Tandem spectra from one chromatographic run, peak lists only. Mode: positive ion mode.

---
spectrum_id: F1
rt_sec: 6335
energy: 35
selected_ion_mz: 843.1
mass: [461.1,664.6,713.7,752.7,762.7,770.6,785.5,798.9,804.5,807.7,811.8,813.3,816.2,822.1,823.5,824.6,825.6]
int: [8,14,5,50,43,17,19,23,32,100,38,41,29,59,36,11,28]

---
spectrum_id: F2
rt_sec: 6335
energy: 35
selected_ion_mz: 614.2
mass: [513.1,523.5,554.4,561.3,563.6,571.1,573.0,574.4,576.0,577.6,581.7,583.9,585.8,594.9,596.5,599.6,605.3,606.2]
int: [18,59,23,19,18,33,30,22,24,36,18,24,69,50,100,63,53,31]

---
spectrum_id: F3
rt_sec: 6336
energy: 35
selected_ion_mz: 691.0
mass: [299.2,557.2,565.2,599.7,616.7,625.5,629.5,631.9,643.2,644.6,646.6,649.5,659.6,663.0,663.7,666.8,672.6,676.5]
int: [8,6,93,8,37,15,8,17,46,8,27,85,21,93,35,10,100,9]

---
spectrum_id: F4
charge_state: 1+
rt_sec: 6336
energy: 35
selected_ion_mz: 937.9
mass: [417.4,431.1,685.8,737.7,847.6,893.6,899.1,906.9,909.7,919.2]
int: [11,21,32,63,84,35,65,100,60,17]

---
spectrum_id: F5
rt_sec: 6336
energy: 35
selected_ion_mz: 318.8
mass: [232.9,272.9,274.8,288.6,289.6,290.8,291.7,296.5,298.1,300.2,301.0,304.8,307.0,309.3,310.3,311.2,314.2,318.5]
int: [3,14,100,3,4,42,4,4,4,3,6,6,3,14,5,3,3,6]

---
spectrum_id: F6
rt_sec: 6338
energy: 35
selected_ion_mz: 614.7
mass: [309.6,491.8,523.7,561.7,568.5,569.5,573.4,575.1,576.6,585.2,587.8,588.4,590.2,596.8,600.5,605.4,610.4,614.4]
int: [14,24,18,15,21,15,12,13,44,40,19,28,19,17,16,100,29,16]

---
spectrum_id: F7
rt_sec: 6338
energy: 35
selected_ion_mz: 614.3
mass: [523.9,541.5,546.1,553.9,560.0,575.9,577.7,584.3,588.6,590.4,591.5,596.5,600.2,601.8,604.4,605.2,606.6,608.5]
int: [52,48,25,32,26,28,25,23,30,31,62,100,26,21,22,47,22,76]

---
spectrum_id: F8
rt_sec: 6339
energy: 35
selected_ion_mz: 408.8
mass: [318.8,319.9,336.0,347.8,364.0,365.2,367.9,385.7,388.1,389.2,390.8,395.1,395.9,396.7,399.5,400.3,402.8,408.5]
int: [100,2,2,2,6,1,2,2,4,2,11,4,2,2,7,1,4,2]

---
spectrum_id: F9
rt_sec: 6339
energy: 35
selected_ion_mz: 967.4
mass: [877.4,878.6,913.3,948.3]
int: [28,90,100,54]

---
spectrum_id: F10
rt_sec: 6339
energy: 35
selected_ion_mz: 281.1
mass: [249.0,251.0,259.1,262.9,265.0,266.0,266.9,271.9]
int: [7,1,1,13,100,6,1,4]

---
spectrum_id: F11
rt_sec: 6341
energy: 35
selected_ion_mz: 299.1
mass: [163.0,226.9,239.1,244.5,253.2,254.9,257.9,267.1,270.9,271.9,277.2,279.9,281.1,283.2,284.3,289.5,290.4,294.0]
int: [5,7,9,7,14,16,12,7,20,9,8,7,62,11,11,100,28,13]

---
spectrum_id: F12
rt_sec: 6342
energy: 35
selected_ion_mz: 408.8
mass: [274.8,318.8,319.8,361.4,364.0,364.7,365.4,366.5,372.5,377.4,378.4,380.9,385.0,390.7,394.1,395.2,400.0,408.8]
int: [2,100,3,2,5,2,2,3,1,1,1,1,1,7,1,1,3,5]

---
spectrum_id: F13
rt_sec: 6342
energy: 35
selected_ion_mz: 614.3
mass: [360.1,441.1,443.1,523.6,531.1,552.8,569.7,570.7,577.0,582.1,585.9,594.9,595.8,598.9,600.4,601.6,604.6,605.5]
int: [15,37,17,71,18,27,47,26,46,80,17,65,86,100,27,25,25,99]

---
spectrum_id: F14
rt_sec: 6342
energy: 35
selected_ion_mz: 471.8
mass: [217.8,378.8,411.4,413.7,415.9,430.0,435.4,443.0,444.0,448.9,451.4,453.0,453.9,457.1,461.0,462.8,463.5,471.4]
int: [21,22,15,19,15,51,41,17,73,91,41,38,54,37,17,100,16,35]

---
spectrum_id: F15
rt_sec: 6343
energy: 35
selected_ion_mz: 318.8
mass: [246.9,255.5,260.9,265.1,273.1,274.8,276.0,278.8,289.2,290.8,298.5,300.4,301.0,305.2,308.8,309.8,310.4,318.6]
int: [4,2,7,1,9,100,5,2,4,39,2,10,10,3,10,6,5,5]

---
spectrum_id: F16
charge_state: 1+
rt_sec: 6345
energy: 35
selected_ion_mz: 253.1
mass: [129.0,151.0,195.2,197.0,206.9,209.1,211.1,211.7,222.5,225.1,230.0,233.8,234.8,237.6,238.7,241.0,243.5,253.1]
int: [5,100,4,5,8,9,8,5,5,22,7,4,56,12,10,4,15,38]

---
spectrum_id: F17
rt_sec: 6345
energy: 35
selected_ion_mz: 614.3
mass: [411.6,431.5,501.6,523.7,524.9,537.8,541.4,555.7,568.6,573.1,576.8,585.3,589.9,591.0,594.1,595.7,596.6,602.0]
int: [24,12,50,65,14,39,13,11,23,25,16,21,61,100,28,73,40,33]

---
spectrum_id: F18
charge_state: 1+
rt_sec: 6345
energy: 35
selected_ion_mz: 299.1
mass: [228.9,240.9,253.0,254.9,258.0,258.8,270.1,271.0,272.0,278.8,279.4,280.4,281.0,282.2,284.2,290.0,292.8,298.7]
int: [10,12,12,8,11,8,12,31,7,11,9,13,69,10,34,100,10,24]

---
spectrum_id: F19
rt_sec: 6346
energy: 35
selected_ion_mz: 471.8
mass: [229.9,396.2,398.5,411.5,413.7,427.6,431.7,432.9,443.4,448.8,449.5,450.4,453.5,454.5,456.2,457.9,462.5,471.9]
int: [17,19,18,19,24,21,45,46,17,30,21,17,42,18,21,100,59,24]

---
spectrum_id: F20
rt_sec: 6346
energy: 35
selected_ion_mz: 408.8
mass: [318.8,319.8,337.0,349.0,350.8,364.0,365.0,379.2,381.4,385.1,386.3,387.0,388.0,389.4,390.8,399.9,408.6]
int: [100,2,1,1,3,6,5,1,2,3,4,2,1,2,7,7,4]

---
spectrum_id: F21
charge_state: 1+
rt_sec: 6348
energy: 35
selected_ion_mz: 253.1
mass: [129.0,151.0,151.9,197.0,207.0,209.0,213.4,222.8,225.1,230.8,234.8,237.8,238.4,239.1,243.7,244.4,246.1,253.0]
int: [9,100,7,6,20,33,6,6,26,6,85,30,14,11,36,5,7,57]

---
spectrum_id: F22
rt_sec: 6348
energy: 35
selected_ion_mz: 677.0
mass: [501.0,532.1,605.7,608.8,619.6,622.8,635.6,641.5,643.9,647.4,648.8,650.0,650.7,651.9,655.2,656.5,658.5,668.0]
int: [49,50,30,39,35,31,41,29,73,70,26,40,34,28,43,88,52,100]

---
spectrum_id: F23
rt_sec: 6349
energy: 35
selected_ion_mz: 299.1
mass: [240.8,241.9,253.9,255.0,258.0,269.8,270.9,271.9,275.8,277.1,281.0,281.9,284.8,289.5,290.4,293.1,295.5,299.1]
int: [22,16,11,37,9,14,39,16,18,21,100,12,25,83,42,16,11,27]

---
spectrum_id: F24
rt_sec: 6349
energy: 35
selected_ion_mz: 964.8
mass: [947.4]
int: [100]

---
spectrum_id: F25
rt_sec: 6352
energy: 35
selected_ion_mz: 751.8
mass: [660.4,661.7,677.7,707.5,708.6,715.5,724.9,733.0,736.4]
int: [18,17,45,17,81,74,53,25,100]

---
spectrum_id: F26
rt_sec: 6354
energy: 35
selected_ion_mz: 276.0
mass: [169.9,173.9,181.9,187.1,187.9,197.9,199.9,209.9,215.9,217.9,227.9,229.0,234.9,240.0,244.8,245.9,258.0,267.1]
int: [44,77,14,3,3,31,45,22,35,7,100,3,4,9,3,14,59,7]

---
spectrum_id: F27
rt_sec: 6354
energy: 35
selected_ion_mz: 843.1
mass: [646.3,781.1,794.9,798.0,803.6,819.4,832.1]
int: [15,75,100,55,53,56,77]

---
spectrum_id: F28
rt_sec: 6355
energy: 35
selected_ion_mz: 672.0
mass: [581.7,598.7,606.8,626.3,628.0,632.9,638.9,640.3,642.3,643.6,644.9,645.9,646.8,648.7,653.6,654.5,656.3,662.9]
int: [36,21,53,19,44,22,62,41,24,27,20,33,28,27,33,21,100,21]

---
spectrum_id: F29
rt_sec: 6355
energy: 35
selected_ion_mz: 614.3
mass: [550.4,574.8,585.3,595.5,605.2,605.8]
int: [31,50,38,21,100,39]

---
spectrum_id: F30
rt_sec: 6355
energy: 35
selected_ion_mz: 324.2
mass: [149.1,184.2,198.0,230.0,234.0,267.0,268.2,269.6,272.8,273.7,280.8,288.2,298.8,307.2,309.3,315.4]
int: [1,3,3,2,10,2,100,3,3,1,4,2,4,4,3,3]

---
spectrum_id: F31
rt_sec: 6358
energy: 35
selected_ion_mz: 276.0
mass: [169.9,173.9,181.9,186.0,187.6,198.0,199.9,203.9,210.0,215.9,216.9,218.0,228.0,231.9,239.9,245.9,257.9,266.6]
int: [47,96,11,4,6,29,46,5,33,49,4,7,100,6,11,20,64,6]

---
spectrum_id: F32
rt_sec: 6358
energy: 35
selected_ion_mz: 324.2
mass: [212.1,234.0,239.9,244.9,268.1,278.9,288.2,296.8,306.1,306.9,314.8,315.6,324.6]
int: [2,6,1,1,100,2,1,1,5,4,3,4,1]

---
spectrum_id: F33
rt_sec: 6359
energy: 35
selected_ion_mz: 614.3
mass: [307.3,333.2,500.6,507.7,512.7,523.8,524.9,562.0,569.3,573.4,576.3,578.0,587.4,595.6,596.6,597.9,600.9,604.9]
int: [11,8,29,8,15,34,17,7,13,8,14,57,18,100,17,24,31,35]

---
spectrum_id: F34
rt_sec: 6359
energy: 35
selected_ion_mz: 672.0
mass: [469.7,514.1,581.8,582.7,625.8,628.8,632.3,636.5,638.3,643.6,653.8,656.6,657.4,658.8]
int: [24,11,21,15,7,9,23,33,9,34,7,23,32,100]

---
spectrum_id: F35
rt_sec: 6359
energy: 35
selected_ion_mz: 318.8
mass: [246.7,272.9,274.8,275.8,287.9,289.2,290.8,291.8,294.4,295.4,299.7,300.9,304.2,308.9,310.0,319.1]
int: [2,8,100,1,6,1,26,4,2,3,6,12,3,4,15,7]

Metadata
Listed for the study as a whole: Daucus carota, Capsicum annuum, Malus pumila, Brassica oleracea var. italica
Mass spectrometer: LTQ-FT (Thermo Fisher Scientific)
Sample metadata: tissue: fruit; isolate: KDRI2022_SE62_KP015; organism: Fragaria x ananassa
Dataset: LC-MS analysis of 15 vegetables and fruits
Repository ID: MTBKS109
